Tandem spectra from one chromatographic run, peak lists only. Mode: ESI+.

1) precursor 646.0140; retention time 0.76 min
644.0114:1.000 | 640.2120:0.100 | 610.8889:0.103 | 571.0873:0.098 | 454.0031:0.120 | 440.9922:0.111 | 419.2134:0.115 | 412.2620:0.104 | 410.3912:0.098 | 341.0147:0.106 | 288.8811:0.098 | 199.1091:0.172 | 168.0640:0.103 | 167.9970:0.096

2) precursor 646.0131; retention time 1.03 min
644.0098:1.000 | 604.1756:0.091 | 588.5199:0.101 | 561.2200:0.099 | 528.6421:0.116 | 482.1011:0.093 | 443.7682:0.102 | 416.2755:0.090 | 412.8108:0.113 | 410.0242:0.104 | 375.8979:0.096 | 306.9999:0.105 | 291.1220:0.099 | 126.9794:0.101

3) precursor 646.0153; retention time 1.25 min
644.0080:1.000 | 526.9202:0.123 | 483.8835:0.124 | 481.9264:0.163 | 449.5281:0.115 | 417.9237:0.124 | 415.3228:0.119 | 390.3998:0.139 | 374.3423:0.123 | 366.8569:0.115 | 317.2016:0.115 | 301.8837:0.115 | 285.8950:0.115 | 238.8738:0.115

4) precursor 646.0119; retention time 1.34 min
644.0099:1.000 | 556.1688:0.101 | 550.7484:0.153 | 521.8127:0.094 | 501.0259:0.100 | 475.5629:0.086 | 404.8562:0.090 | 390.3409:0.086 | 380.9600:0.090 | 370.9706:0.090 | 357.9260:0.096 | 231.0488:0.085 | 197.1305:0.090 | 175.1416:0.085

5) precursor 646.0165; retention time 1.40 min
644.0070:1.000 | 642.9915:0.096 | 604.5425:0.093 | 546.9159:0.093 | 533.9439:0.112 | 496.0417:0.103 | 493.4285:0.088 | 478.7854:0.086 | 458.1593:0.102 | 433.3815:0.092 | 410.8705:0.092 | 372.8057:0.088 | 335.2282:0.091 | 245.0616:0.092

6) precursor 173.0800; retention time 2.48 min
170.9706:0.595 | 156.9630:0.913 | 154.9842:0.508 | 153.0697:0.619 | 143.0066:0.500 | 141.0096:0.508 | 138.9547:1.000 | 134.9940:0.524 | 128.0502:0.452 | 116.9281:0.619 | 104.9967:0.587 | 96.0047:0.468 | 95.9502:0.635 | 95.0835:0.484

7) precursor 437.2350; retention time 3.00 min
437.2342:1.000 | 406.4097:0.103 | 405.7848:0.123 | 378.8766:0.164 | 320.9196:0.135 | 234.1079:0.107 | 197.1000:0.123 | 173.0904:0.132 | 172.0745:0.116 | 153.1066:0.109 | 145.0991:0.106 | 130.9458:0.106 | 126.0559:0.111 | 86.0562:0.127

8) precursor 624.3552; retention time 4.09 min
622.0287:1.000 | 558.0176:0.057 | 541.0076:0.040 | 540.0069:0.152 | 477.9895:0.070 | 475.9947:0.052 | 455.9882:0.038 | 415.9739:0.044 | 413.9763:0.041 | 395.9640:0.021 | 393.9687:0.061 | 331.9537:0.044 | 289.9413:0.030 | 269.9407:0.022

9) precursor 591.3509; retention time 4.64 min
371.8085:0.029 | 279.1930:0.207 | 278.1909:1.000 | 239.1322:0.029 | 234.1366:0.044 | 233.1320:0.327 | 218.1065:0.039 | 205.1026:0.051 | 191.0804:0.061 | 156.0901:0.040 | 129.0998:0.081 | 117.0692:0.034 | 105.0705:0.064 | 91.0528:0.044

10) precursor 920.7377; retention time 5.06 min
542.2742:0.418 | 509.3011:0.385 | 240.1308:0.474 | 204.0812:0.446 | 201.1283:0.747 | 191.1034:0.413 | 186.0918:0.488 | 183.1529:0.399 | 173.0908:0.826 | 172.1078:0.610 | 171.1110:0.530 | 169.0654:0.375 | 129.1041:1.000 | 120.0806:0.681

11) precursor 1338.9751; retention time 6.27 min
762.3824:0.323 | 536.2131:0.327 | 502.3004:0.283 | 408.1580:0.364 | 276.1334:0.349 | 262.0929:0.307 | 261.0892:0.756 | 242.1499:0.334 | 233.0948:1.000 | 215.1385:0.555 | 188.0730:0.292 | 183.1488:0.360 | 129.1008:0.300 | 120.0816:0.684

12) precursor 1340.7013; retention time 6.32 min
1338.9941:0.394 | 1338.4812:0.355 | 1338.2390:0.277 | 650.2979:0.335 | 503.3093:0.292 | 408.1592:0.548 | 389.2267:0.554 | 286.1784:0.335 | 276.1324:0.403 | 262.0929:0.381 | 261.0917:1.000 | 233.0975:0.779 | 215.1416:0.511 | 129.1035:0.281

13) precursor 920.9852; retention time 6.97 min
845.4672:0.045 | 618.2828:0.060 | 379.2344:0.046 | 304.1643:0.044 | 302.1425:0.151 | 301.1411:1.000 | 233.1037:0.058 | 205.1002:0.068 | 191.1034:0.270 | 157.0945:0.055 | 129.1016:0.080 | 121.0823:0.065 | 120.0814:0.179 | 86.0974:0.057

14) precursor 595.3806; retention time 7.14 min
595.3807:1.000 | 587.7297:0.030 | 509.2717:0.026 | 506.2416:0.030 | 464.2687:0.028 | 425.2087:0.027 | 330.0761:0.026 | 326.2121:0.027 | 302.1485:0.028 | 301.1381:0.047 | 284.1568:0.031 | 260.8269:0.027 | 232.0999:0.027 | 171.0653:0.030

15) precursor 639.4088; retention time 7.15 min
639.4068:1.000 | 558.7225:0.047 | 385.1737:0.043 | 376.2394:0.046 | 365.1319:0.052 | 357.2247:0.099 | 352.3705:0.047 | 345.2089:0.043 | 339.2061:0.065 | 215.1422:0.045 | 199.9403:0.045 | 120.0798:0.082 | 112.0769:0.044 | 86.0968:0.051

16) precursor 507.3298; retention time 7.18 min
507.3295:1.000 | 399.0814:0.045 | 381.8455:0.047 | 357.2384:0.084 | 354.3137:0.039 | 350.3769:0.047 | 337.0360:0.039 | 325.2148:0.043 | 320.1547:0.043 | 244.1320:0.041 | 227.1105:0.039 | 155.0746:0.043 | 129.0736:0.046 | 95.0856:0.038

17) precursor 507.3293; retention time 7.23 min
507.3272:1.000 | 494.9799:0.093 | 413.2274:0.097 | 403.1944:0.128 | 382.1927:0.078 | 357.2326:0.144 | 340.2174:0.118 | 339.2206:0.117 | 333.1859:0.092 | 329.8596:0.085 | 254.1253:0.082 | 229.1674:0.100 | 183.2122:0.090 | 155.0678:0.144

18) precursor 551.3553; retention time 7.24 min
551.3539:1.000 | 404.3968:0.101 | 351.3079:0.101 | 345.2434:0.151 | 325.2206:0.101 | 309.0063:0.106 | 301.1437:0.199 | 297.0644:0.100 | 243.0524:0.098 | 223.0931:0.098 | 201.0917:0.101 | 169.0888:0.100 | 143.1066:0.106 | 76.0593:0.106

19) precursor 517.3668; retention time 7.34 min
517.3698:1.000 | 515.2808:0.100 | 432.9966:0.104 | 410.8866:0.124 | 401.3441:0.122 | 388.1447:0.126 | 383.2295:0.098 | 362.8575:0.110 | 343.2208:0.151 | 236.2267:0.100 | 197.9802:0.107 | 164.9227:0.097 | 137.0087:0.114 | 88.0744:0.110

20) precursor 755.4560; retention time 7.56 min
755.4547:1.000 | 663.2515:0.132 | 444.8285:0.126 | 429.8338:0.128 | 386.2202:0.143 | 385.2636:0.120 | 364.8950:0.124 | 361.8785:0.118 | 343.3129:0.126 | 343.1914:0.116 | 303.2255:0.116 | 187.1427:0.120 | 136.0599:0.157 | 90.9767:0.155

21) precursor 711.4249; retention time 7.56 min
711.4256:1.000 | 708.4400:0.096 | 563.1622:0.094 | 479.0855:0.076 | 367.3180:0.116 | 358.1744:0.076 | 341.2350:0.087 | 313.1399:0.094 | 293.0247:0.094 | 233.1599:0.084 | 186.1216:0.089 | 175.0337:0.089 | 169.0603:0.104 | 129.1029:0.087

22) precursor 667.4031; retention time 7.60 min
667.3992:1.000 | 568.5202:0.121 | 538.1047:0.117 | 495.4443:0.152 | 421.2388:0.148 | 420.2112:0.152 | 380.8206:0.113 | 352.7998:0.113 | 352.1392:0.111 | 345.0132:0.121 | 329.8270:0.115 | 314.9331:0.113 | 212.1523:0.121 | 206.0867:0.109

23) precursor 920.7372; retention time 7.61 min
789.9698:0.206 | 704.3138:0.231 | 622.2124:0.223 | 325.1395:0.216 | 315.1731:0.206 | 314.1506:0.233 | 302.1414:0.262 | 301.1430:1.000 | 243.1400:0.233 | 201.1283:0.325 | 191.1032:0.854 | 130.1124:0.204 | 129.1000:0.238 | 120.0807:0.328

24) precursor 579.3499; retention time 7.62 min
579.3534:1.000 | 577.4232:0.128 | 576.4205:0.189 | 515.2042:0.152 | 355.2572:0.132 | 332.2141:0.128 | 327.1895:0.142 | 323.8574:0.154 | 311.2591:0.177 | 302.1540:0.136 | 301.1389:0.281 | 255.1275:0.122 | 149.0190:0.136 | 101.0681:0.120

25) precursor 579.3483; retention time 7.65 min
579.3470:1.000 | 576.4251:0.115 | 513.7842:0.095 | 496.7729:0.087 | 484.2910:0.091 | 408.8264:0.088 | 382.8291:0.108 | 338.8195:0.097 | 313.2246:0.089 | 301.1418:0.222 | 206.9896:0.092 | 196.0217:0.091 | 169.0914:0.092 | 140.0388:0.088

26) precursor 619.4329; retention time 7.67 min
619.4390:0.439 | 558.0187:0.309 | 540.0056:1.000 | 520.0114:0.115 | 477.9879:0.684 | 475.9896:0.378 | 457.9869:0.161 | 455.9860:0.176 | 415.9711:0.178 | 413.9749:0.183 | 411.9757:0.132 | 393.9698:0.245 | 352.9427:0.143 | 331.9497:0.163

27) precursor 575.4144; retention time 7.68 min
575.4133:1.000 | 343.2176:0.092 | 332.9068:0.085 | 304.1855:0.103 | 303.1843:0.201 | 301.1292:0.080 | 287.1035:0.109 | 278.9102:0.070 | 267.1632:0.121 | 247.2294:0.071 | 236.9364:0.071 | 201.1595:0.067 | 149.0386:0.088 | 89.0661:0.069

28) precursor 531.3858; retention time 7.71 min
531.3871:1.000 | 525.8812:0.078 | 506.8057:0.077 | 489.1505:0.077 | 453.2667:0.077 | 345.1648:0.080 | 305.2439:0.136 | 301.8911:0.086 | 290.2988:0.084 | 235.1313:0.077 | 226.8980:0.078 | 218.9409:0.124 | 144.9939:0.076 | 134.0650:0.079

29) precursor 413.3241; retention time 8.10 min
413.3230:1.000 | 378.3383:0.104 | 371.2187:0.081 | 369.1801:0.077 | 329.2246:0.085 | 321.2194:0.102 | 301.8842:0.092 | 301.1766:0.096 | 298.0831:0.077 | 243.9366:0.095 | 223.9194:0.093 | 163.1118:0.092 | 119.0929:0.082 | 80.9467:0.075

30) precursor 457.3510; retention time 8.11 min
457.3506:1.000 | 398.1530:0.088 | 343.2176:0.110 | 337.1239:0.069 | 321.2728:0.074 | 227.1976:0.080 | 208.0865:0.072 | 185.9835:0.075 | 185.0872:0.073 | 164.9373:0.110 | 134.0995:0.091 | 123.1204:0.072 | 107.9672:0.079 | 61.0347:0.070

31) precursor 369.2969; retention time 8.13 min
369.2962:1.000 | 352.3075:0.106 | 329.1827:0.117 | 327.2306:0.210 | 303.8806:0.106 | 259.1220:0.094 | 249.9972:0.094 | 230.1527:0.125 | 212.1004:0.101 | 194.0811:0.101 | 174.9947:0.099 | 124.0841:0.110 | 121.0973:0.106 | 105.0671:0.123

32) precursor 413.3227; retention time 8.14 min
413.3235:1.000 | 411.4738:0.098 | 410.4658:0.232 | 345.2408:0.100 | 327.2366:0.237 | 301.1436:0.109 | 241.0484:0.098 | 240.9160:0.176 | 211.0016:0.098 | 164.9246:0.124 | 135.0774:0.101 | 126.1164:0.106 | 119.0865:0.100 | 109.0980:0.100

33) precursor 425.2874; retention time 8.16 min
425.2874:1.000 | 418.0952:0.092 | 337.2151:0.085 | 325.3154:0.094 | 325.2759:0.092 | 309.1323:0.085 | 255.0516:0.111 | 240.9111:0.088 | 191.1070:0.095 | 181.0767:0.102 | 164.0958:0.094 | 107.0808:0.089 | 95.0876:0.091 | 81.0738:0.112

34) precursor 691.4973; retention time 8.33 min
691.4909:1.000 | 676.6041:0.087 | 441.7985:0.085 | 421.7981:0.100 | 421.2307:0.102 | 391.8471:0.081 | 391.2413:0.094 | 322.7209:0.099 | 280.2596:0.085 | 249.1115:0.093 | 240.9171:0.081 | 226.9519:0.094 | 195.0030:0.162 | 192.9195:0.090

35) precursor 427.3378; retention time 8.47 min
427.3406:1.000 | 425.2969:0.125 | 387.2135:0.077 | 348.2036:0.082 | 323.2140:0.095 | 303.0596:0.106 | 301.1730:0.092 | 240.9190:0.092 | 228.8636:0.099 | 187.1510:0.086 | 174.0597:0.082 | 173.0906:0.083 | 163.0762:0.091 | 125.0336:0.121

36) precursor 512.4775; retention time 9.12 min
512.4774:0.676 | 346.2304:0.101 | 327.2055:0.121 | 311.2745:0.156 | 284.2505:0.168 | 283.2483:1.000 | 257.2504:0.230 | 256.2513:0.977 | 228.2173:0.361 | 212.2234:0.101 | 138.0464:0.102 | 126.9306:0.117 | 102.0889:0.097 | 88.0715:0.199

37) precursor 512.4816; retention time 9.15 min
512.4813:0.472 | 327.2077:0.068 | 311.2843:0.079 | 283.2513:0.579 | 258.2562:0.064 | 257.2582:0.130 | 256.2529:1.000 | 246.2481:0.063 | 228.2232:0.116 | 184.8810:0.061 | 177.0446:0.063 | 109.0988:0.067 | 102.0868:0.060 | 88.0715:0.069

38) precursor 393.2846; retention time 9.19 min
393.2847:0.363 | 391.1999:0.091 | 349.2336:0.061 | 321.1929:0.063 | 300.1950:0.088 | 281.1594:0.077 | 264.1556:0.062 | 262.0468:0.062 | 184.8894:0.067 | 150.0207:0.193 | 149.1212:0.070 | 149.0189:1.000 | 125.0942:0.059 | 99.0585:0.058

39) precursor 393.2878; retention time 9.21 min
393.2859:0.140 | 391.3069:0.055 | 391.2045:0.042 | 352.7998:0.036 | 281.1709:0.061 | 229.1474:0.035 | 167.0261:0.039 | 150.0242:0.204 | 149.0198:1.000 | 135.1160:0.044 | 97.1005:0.051 | 95.0836:0.033 | 86.9456:0.036 | 77.8802:0.042

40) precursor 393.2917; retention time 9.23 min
393.2899:0.274 | 391.2730:0.276 | 379.3047:0.070 | 349.2358:0.115 | 295.1725:0.068 | 239.1355:0.073 | 158.9600:0.080 | 150.0245:0.189 | 149.0225:1.000 | 144.9824:0.084 | 123.0417:0.077 | 109.1029:0.080 | 107.0486:0.150 | 99.0802:0.090

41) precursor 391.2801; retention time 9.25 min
389.2494:0.155 | 337.3157:0.118 | 297.1761:0.101 | 281.1625:0.115 | 279.1435:0.101 | 167.0392:0.115 | 151.9570:0.098 | 150.0296:0.193 | 149.0515:0.096 | 149.0227:1.000 | 132.0692:0.115 | 107.0864:0.105 | 107.0474:0.103 | 80.9463:0.117

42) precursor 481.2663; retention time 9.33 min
481.2652:1.000 | 479.2890:0.101 | 433.1840:0.111 | 432.0717:0.106 | 393.1759:0.119 | 379.2336:0.119 | 315.2043:0.103 | 289.8615:0.101 | 285.8010:0.117 | 210.1745:0.121 | 189.0281:0.099 | 185.2048:0.117 | 166.0821:0.117 | 152.0526:0.114

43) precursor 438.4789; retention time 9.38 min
438.4827:1.000 | 436.2054:0.068 | 436.1626:0.063 | 353.2679:0.065 | 347.2113:0.071 | 329.1863:0.062 | 312.1859:0.060 | 250.9977:0.060 | 243.1704:0.080 | 233.0634:0.069 | 222.9009:0.064 | 214.2433:0.059 | 207.0907:0.078 | 160.1995:0.067

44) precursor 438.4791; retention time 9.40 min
438.4779:1.000 | 328.1682:0.092 | 327.2008:0.117 | 303.1016:0.096 | 301.2045:0.094 | 270.3103:0.090 | 259.0882:0.089 | 258.0589:0.087 | 242.2709:0.089 | 215.2499:0.127 | 184.8813:0.103 | 183.1285:0.110 | 177.1610:0.093 | 157.0690:0.089

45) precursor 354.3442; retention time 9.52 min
354.3440:1.000 | 339.1944:0.071 | 285.2780:0.098 | 284.2744:0.409 | 245.1638:0.073 | 231.1307:0.067 | 218.0568:0.069 | 213.0777:0.066 | 197.1108:0.066 | 163.0710:0.097 | 158.1427:0.132 | 145.0974:0.073 | 140.1336:0.068 | 102.0819:0.066

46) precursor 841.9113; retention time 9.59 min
841.9094:1.000 | 796.5585:0.196 | 670.9576:0.227 | 612.9270:0.214 | 583.8871:0.386 | 563.3796:0.203 | 525.3511:0.207 | 496.3281:0.248 | 467.3050:0.355 | 438.2882:0.205 | 371.2336:0.190 | 186.1223:0.266 | 175.1358:0.242 | 146.1007:0.185

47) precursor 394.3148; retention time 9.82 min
394.3152:1.000 | 379.2841:0.007 | 324.2414:0.016 | 323.2335:0.027 | 322.2260:0.036 | 279.0273:0.007 | 249.0195:0.007 | 229.1492:0.007 | 228.8243:0.007 | 184.8770:0.007 | 135.0903:0.020 | 134.0863:0.186 | 106.0728:0.007 | 90.9702:0.007

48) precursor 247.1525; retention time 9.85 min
245.2218:0.134 | 205.0972:0.101 | 193.1100:0.111 | 165.1031:0.252 | 162.8942:0.101 | 149.0784:0.108 | 148.0771:0.227 | 125.0827:0.109 | 124.0801:1.000 | 122.0897:0.113 | 108.0590:0.097 | 107.0550:0.196 | 97.0951:0.123 | 83.0527:0.097

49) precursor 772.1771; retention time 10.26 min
772.1826:1.000 | 699.3945:0.245 | 612.8330:0.245 | 525.7854:0.262 | 525.2895:0.733 | 503.0235:0.205 | 496.2713:0.271 | 447.2375:0.271 | 438.7324:0.203 | 429.2330:0.285 | 409.7057:0.278 | 409.2091:0.441 | 351.1845:0.212 | 79.0540:0.198

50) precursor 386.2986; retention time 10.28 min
386.2999:1.000 | 384.2831:0.125 | 384.1494:0.075 | 371.2697:0.087 | 358.8769:0.082 | 357.1993:0.069 | 281.0847:0.090 | 243.2612:0.071 | 195.0745:0.070 | 166.0750:0.068 | 135.0648:0.088 | 105.0634:0.077 | 83.0746:0.094 | 49.8982:0.073

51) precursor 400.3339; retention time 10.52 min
400.3347:1.000 | 394.4311:0.050 | 385.3038:0.056 | 343.2610:0.055 | 310.1694:0.059 | 297.1442:0.052 | 281.0703:0.047 | 271.1248:0.050 | 259.1781:0.048 | 233.0620:0.073 | 204.0544:0.048 | 203.2430:0.054 | 172.1241:0.078 | 156.1214:0.049

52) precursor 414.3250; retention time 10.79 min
414.3241:1.000 | 368.1795:0.079 | 329.0027:0.085 | 325.1690:0.083 | 297.1745:0.098 | 253.0768:0.069 | 247.0635:0.098 | 219.0363:0.085 | 211.0101:0.089 | 192.9885:0.071 | 190.8735:0.070 | 171.0863:0.101 | 145.0036:0.084 | 109.0875:0.078

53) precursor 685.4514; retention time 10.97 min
685.4461:1.000 | 540.3756:0.203 | 526.0344:0.144 | 514.6624:0.175 | 473.9899:0.135 | 458.9968:0.193 | 438.8018:0.139 | 434.9707:0.144 | 415.9515:0.150 | 380.2563:0.143 | 367.9105:0.137 | 353.2644:0.157 | 302.2094:0.141 | 96.9934:0.150

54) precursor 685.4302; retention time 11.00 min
685.4274:1.000 | 670.9583:0.122 | 627.4198:0.129 | 525.8615:0.157 | 525.5620:0.129 | 493.3186:0.129 | 449.5375:0.121 | 438.2751:0.147 | 344.2058:0.134 | 315.1952:0.126 | 255.1604:0.135 | 226.9439:0.129 | 158.9623:0.152 | 117.0883:0.126

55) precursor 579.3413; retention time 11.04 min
579.3395:1.000 | 512.2050:0.099 | 493.2404:0.119 | 490.2868:0.115 | 399.1272:0.100 | 308.9004:0.120 | 284.8031:0.120 | 277.0200:0.099 | 276.1671:0.105 | 216.0556:0.092 | 185.0519:0.102 | 184.8843:0.125 | 143.0260:0.096 | 101.0646:0.115

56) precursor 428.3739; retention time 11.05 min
428.3726:1.000 | 412.3468:0.052 | 384.2802:0.052 | 332.9898:0.058 | 327.1428:0.050 | 318.3185:0.059 | 284.8079:0.059 | 246.1884:0.052 | 243.1745:0.056 | 231.0777:0.056 | 190.0879:0.054 | 184.0142:0.052 | 116.9810:0.055 | 90.9724:0.116

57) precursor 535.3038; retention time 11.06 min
535.3050:1.000 | 463.2089:0.104 | 440.2683:0.109 | 301.2139:0.158 | 279.1731:0.121 | 215.0622:0.102 | 206.9941:0.100 | 205.0025:0.105 | 191.0676:0.116 | 190.8918:0.107 | 185.0485:0.099 | 184.9674:0.105 | 162.9925:0.109 | 124.0821:0.111

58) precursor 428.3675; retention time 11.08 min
428.3663:1.000 | 426.2674:0.159 | 371.2240:0.088 | 369.1586:0.100 | 361.1299:0.097 | 343.1128:0.130 | 327.2065:0.235 | 316.1754:0.109 | 294.9288:0.111 | 291.1760:0.115 | 255.0493:0.108 | 214.0023:0.102 | 132.9790:0.113 | 95.0831:0.170

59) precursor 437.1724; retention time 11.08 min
437.1758:1.000 | 394.9078:0.155 | 347.2567:0.165 | 333.2609:0.147 | 325.1954:0.352 | 312.1552:0.165 | 299.1174:0.150 | 282.0764:0.163 | 266.1485:0.163 | 255.0574:0.171 | 213.0727:0.152 | 158.9589:0.150 | 155.0661:0.150 | 134.9970:0.184

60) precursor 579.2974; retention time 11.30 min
579.2964:1.000 | 541.1923:0.096 | 535.2386:0.109 | 453.1796:0.093 | 373.1949:0.135 | 327.1963:0.236 | 322.2317:0.108 | 299.1658:0.093 | 227.0757:0.092 | 206.8767:0.092 | 175.9954:0.104 | 165.0757:0.092 | 161.0826:0.093 | 119.0758:0.095

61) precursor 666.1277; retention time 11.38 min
666.1287:1.000 | 663.1677:0.298 | 603.3224:0.181 | 599.7926:0.153 | 550.9581:0.145 | 550.7389:0.171 | 525.7949:0.153 | 496.7707:0.185 | 415.8848:0.185 | 391.2094:0.161 | 306.8545:0.155 | 246.0498:0.155 | 109.0608:0.175 | 97.0604:0.165

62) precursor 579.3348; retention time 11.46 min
579.3364:1.000 | 575.4055:0.102 | 533.1420:0.113 | 530.1489:0.104 | 522.2372:0.102 | 453.1333:0.102 | 332.2282:0.100 | 327.2228:0.130 | 285.0692:0.117 | 273.0748:0.126 | 231.0589:0.141 | 213.0198:0.124 | 209.0143:0.108 | 120.9806:0.115

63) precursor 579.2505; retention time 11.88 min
579.2503:1.000 | 515.9684:0.120 | 443.0962:0.209 | 373.1645:0.130 | 343.1637:0.144 | 329.0377:0.130 | 327.1760:0.289 | 315.0834:0.152 | 283.0734:0.130 | 238.9742:0.138 | 233.0338:0.120 | 212.9763:0.148 | 133.0815:0.134 | 109.0791:0.124

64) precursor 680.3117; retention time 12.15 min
680.3091:1.000 | 670.8098:0.748 | 641.8373:0.433 | 641.5352:0.416 | 635.5931:0.427 | 612.7798:0.601 | 533.2383:0.427 | 525.2423:0.590 | 496.2174:0.697 | 493.8979:0.371 | 474.2140:0.421 | 435.5143:0.377 | 343.1494:0.585 | 186.0794:0.371

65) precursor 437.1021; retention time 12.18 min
437.1029:1.000 | 435.1342:0.181 | 327.1497:0.144 | 313.1112:0.146 | 303.0636:0.141 | 255.0023:0.285 | 238.0027:0.172 | 220.9670:0.139 | 215.0195:0.139 | 165.1333:0.198 | 164.9239:0.144 | 150.0166:0.162 | 143.0512:0.134 | 129.9634:0.141

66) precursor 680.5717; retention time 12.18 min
680.5728:1.000 | 670.3237:0.238 | 620.2991:0.134 | 603.3152:0.151 | 512.5982:0.147 | 506.5855:0.130 | 505.2308:0.178 | 496.2327:0.136 | 496.1662:0.136 | 438.7023:0.272 | 438.1892:0.144 | 409.1855:0.208 | 302.1470:0.146 | 157.0680:0.136

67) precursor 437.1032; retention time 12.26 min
437.1036:1.000 | 435.2594:0.117 | 389.1052:0.111 | 329.1076:0.129 | 329.0427:0.115 | 303.1370:0.117 | 303.0609:0.131 | 215.0319:0.111 | 211.0542:0.111 | 205.0392:0.121 | 190.1162:0.113 | 185.9812:0.135 | 158.9274:0.129 | 90.9584:0.119

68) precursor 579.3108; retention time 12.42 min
579.3083:1.000 | 531.7115:0.110 | 499.7444:0.124 | 415.1828:0.110 | 408.0725:0.124 | 393.1330:0.110 | 389.0367:0.115 | 373.2130:0.157 | 327.2057:0.170 | 212.9674:0.115 | 176.9927:0.115 | 155.0213:0.103 | 144.0739:0.143 | 104.9818:0.117

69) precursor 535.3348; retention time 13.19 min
535.3415:1.000 | 521.4479:0.090 | 304.2467:0.091 | 301.2270:0.124 | 283.1009:0.121 | 271.1178:0.110 | 268.9527:0.098 | 259.9849:0.091 | 239.0627:0.129 | 227.1475:0.087 | 219.0828:0.116 | 163.0038:0.087 | 158.9667:0.091 | 90.9776:0.088

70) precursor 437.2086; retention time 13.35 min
437.2078:1.000 | 435.3342:0.110 | 435.2149:0.101 | 389.1151:0.101 | 334.1420:0.100 | 325.1658:0.103 | 311.1633:0.115 | 300.1186:0.124 | 184.9774:0.103 | 163.0031:0.174 | 158.9776:0.101 | 143.0078:0.127 | 137.0626:0.127 | 116.0770:0.127

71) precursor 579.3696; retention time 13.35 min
579.3702:1.000 | 577.3915:0.094 | 551.0953:0.104 | 519.3644:0.085 | 488.3898:0.083 | 399.1235:0.085 | 327.2309:0.086 | 311.1668:0.082 | 267.1314:0.095 | 239.1316:0.085 | 211.0350:0.094 | 198.1553:0.095 | 149.0122:0.089 | 139.0419:0.089

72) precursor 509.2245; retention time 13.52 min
507.3454:0.198 | 444.2393:0.174 | 438.2094:0.161 | 396.1406:0.152 | 373.2430:0.262 | 371.1686:0.174 | 353.1505:0.161 | 343.1963:0.156 | 330.3679:0.156 | 327.2372:1.000 | 327.1778:0.142 | 297.2068:0.144 | 255.1609:0.156 | 249.1468:0.152

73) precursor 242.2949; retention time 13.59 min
242.2944:1.000 | 188.2403:0.101 | 186.2289:0.334 | 184.2104:0.292 | 143.1673:0.122 | 142.1657:0.568 | 135.0947:0.119 | 130.1679:0.099 | 119.9848:0.139 | 114.9807:0.098 | 100.1157:0.396 | 86.1024:0.119 | 70.9047:0.102 | 63.9604:0.099

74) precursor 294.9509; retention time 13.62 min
238.1408:0.105 | 211.9591:0.130 | 178.1001:0.110 | 160.9900:0.171 | 147.9616:0.130 | 135.9344:0.115 | 133.9782:0.136 | 131.0650:0.152 | 117.9633:0.433 | 116.9732:0.151 | 115.9683:1.000 | 111.0840:0.113 | 98.9687:0.111 | 84.9549:0.131

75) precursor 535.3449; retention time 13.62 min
535.3439:1.000 | 532.4052:0.102 | 481.5670:0.107 | 422.3911:0.114 | 301.2233:0.154 | 297.1279:0.120 | 259.1803:0.107 | 229.1135:0.101 | 210.0725:0.118 | 208.1207:0.107 | 207.0065:0.147 | 183.1094:0.104 | 163.0041:0.102 | 153.0662:0.107

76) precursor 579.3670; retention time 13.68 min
579.3721:1.000 | 445.1122:0.106 | 443.1646:0.149 | 357.2055:0.115 | 346.3481:0.103 | 340.9970:0.116 | 327.2424:0.162 | 255.0616:0.164 | 221.0505:0.113 | 218.0871:0.106 | 205.0497:0.106 | 184.8960:0.132 | 174.9952:0.108 | 144.0851:0.106

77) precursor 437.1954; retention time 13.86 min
437.1933:1.000 | 309.1365:0.103 | 307.0148:0.103 | 301.1276:0.112 | 299.1315:0.107 | 274.1769:0.097 | 227.1442:0.097 | 214.0101:0.160 | 203.0242:0.106 | 195.0215:0.127 | 158.9737:0.130 | 153.0137:0.098 | 135.0084:0.112 | 90.9751:0.100

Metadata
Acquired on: maXis
Study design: Bacterial isolates from the International Space Station were extracted with 50% methanol and profiled by C18 LC-MS/MS in positive mode. The study pairs metabolomic data with metagenomes of each isolate. Runs include isolate samples, solvent and resuspension buffer blanks.
Method: C18 reversed phase, positive mode, maXis Impact
Run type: blank
Study: Metabolome vs Metagenome Project
Keywords: Bacteria, ISS
